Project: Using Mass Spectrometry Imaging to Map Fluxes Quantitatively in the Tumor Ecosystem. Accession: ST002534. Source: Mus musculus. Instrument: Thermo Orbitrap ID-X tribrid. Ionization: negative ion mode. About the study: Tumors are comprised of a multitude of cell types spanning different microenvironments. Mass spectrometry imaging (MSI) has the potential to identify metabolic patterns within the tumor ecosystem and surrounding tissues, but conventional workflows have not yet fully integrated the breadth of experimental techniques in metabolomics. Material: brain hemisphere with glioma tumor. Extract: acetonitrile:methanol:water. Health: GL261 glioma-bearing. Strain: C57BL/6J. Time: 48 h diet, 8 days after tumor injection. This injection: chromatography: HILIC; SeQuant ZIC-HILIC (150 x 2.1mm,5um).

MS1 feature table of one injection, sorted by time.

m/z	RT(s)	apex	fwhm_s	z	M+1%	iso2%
93.001	36	2.9e4	23	-	-	-
237.125	40	2.2e4	33	-	-	-
112.052	41	2.9e4	31	-	-	-
795.516	41	1.9e4	7	-	-	-
509.289	41	1.5e4	8	-	-	-
771.519	41	1.4e4	10	-	-	-
337.311	43	2.9e4	7	-	-	-
299.259	43	2.6e4	12	-	-	-
249.150	43	2.3e4	8	-	-	-
70.312	43	1.9e4	8	-	-	-
555.272	43	1.6e4	10	-	-	-
775.548	43	1.6e4	17	-	-	-
162.982	45	1.4e4	15	-	-	-
76.059	45	1.3e4	10	-	-	-
738.508	46	3.0e4	7	-	-	-
234.064	46	2.9e4	5	-	-	-
243.197	46	2.7e4	8	-	-	-
247.072	46	2.4e4	8	-	-	-
73.294	46	2.4e4	7	-	-	-
217.145	46	2.2e4	7	-	-	-
121.029	46	2.1e4	26	-	-	-
253.145	46	1.9e4	8	-	-	-
722.509	46	1.8e4	17	-	-	-
241.181	46	1.6e4	10	-	-	-
269.139	46	1.5e4	7	-	-	-
167.144	46	1.4e4	10	-	-	-
774.542	48	3.0e4	13	-	-	-
894.585	48	3.0e4	10	-	-	-
255.160	48	2.7e4	8	-	-	-
101.024	48	2.6e4	27	-	-	-
197.155	48	2.4e4	7	-	-	-
239.060	48	2.3e4	10	-	-	-
241.145	48	2.1e4	8	-	-	-
85.029	48	2.1e4	10	-	-	-
74.991	48	1.8e4	10	-	-	-
425.306	48	1.8e4	5	-	-	-
257.139	48	1.7e4	13	-	-	-
227.165	48	1.4e4	15	-	-	-
209.155	48	1.2e4	7	-	-	-
804.577	50	3.2e4	8	1	62	-
846.585	50	2.7e4	13	-	-	-
277.166	50	2.1e4	7	-	-	-
459.203	50	2.1e4	7	-	-	-
826.561	50	2.0e4	8	-	-	-
201.150	50	1.7e4	10	-	-	-
83.025	50	1.6e4	19	-	-	-
213.015	50	1.5e4	7	-	-	-
243.124	50	1.5e4	14	-	-	-
167.108	50	1.4e4	10	-	-	-
201.113	51	3.0e4	12	-	-	-
223.028	51	1.8e4	12	-	-	-
336.327	51	1.0e4	10	-	-	-
213.113	53	3.1e4	7	-	-	-
215.092	53	1.8e4	17	-	-	-
233.155	53	1.5e4	12	-	-	-
229.108	53	1.2e4	12	-	-	-
211.134	53	1.2e4	10	-	-	-
223.134	53	1.2e4	8	-	-	-
205.108	53	1.1e4	12	-	-	-
225.113	53	1.1e4	8	-	-	-
571.288	53	1.1e4	12	-	-	-
257.103	53	9.7e3	12	-	-	-
154.087	53	9.5e3	12	-	-	-
196.025	53	9.4e3	5	-	-	-
199.061	53	9.3e3	14	-	-	-
167.071	53	8.5e3	12	-	-	-
299.150	53	7.7e3	8	-	-	-
125.097	53	7.1e3	7	-	-	-
140.986	53	5.9e3	19	-	-	-
552.273	53	4.3e3	9	-	-	-
126.905	55	3.0e4	26	-	-	-
243.045	55	3.0e4	7	-	-	-
183.103	55	2.8e4	10	-	-	-
185.082	55	2.7e4	14	-	-	-
313.119	55	2.2e4	9	-	-	-
165.041	55	1.8e4	13	-	-	-
226.181	55	1.7e4	9	-	-	-
241.108	55	1.6e4	12	-	-	-
228.161	55	1.5e4	5	-	-	-
127.076	55	1.5e4	7	-	-	-
271.119	55	1.0e4	14	-	-	-
259.119	55	8.8e3	19	-	-	-
87.009	55	8.1e3	19	-	-	-
182.964	55	7.6e3	10	-	-	-
78.967	55	7.4e3	17	-	-	-
87.045	55	6.2e3	7	-	-	-
239.093	55	5.7e3	9	-	-	-
243.087	55	5.1e3	15	-	-	-
189.113	56	2.6e4	14	-	-	-
199.098	56	2.5e4	12	-	-	-
147.084	56	2.3e4	5	-	-	-
188.100	56	2.3e4	7	-	-	-
191.128	56	2.1e4	5	-	-	-
169.087	56	1.8e4	12	-	-	-
203.092	56	1.4e4	15	-	-	-
163.040	56	1.3e4	9	-	-	-
229.156	56	1.1e4	7	-	-	-
130.931	56	1.1e4	15	-	-	-
99.045	56	8.8e3	9	-	-	-
93.019	56	6.7e3	17	-	-	-
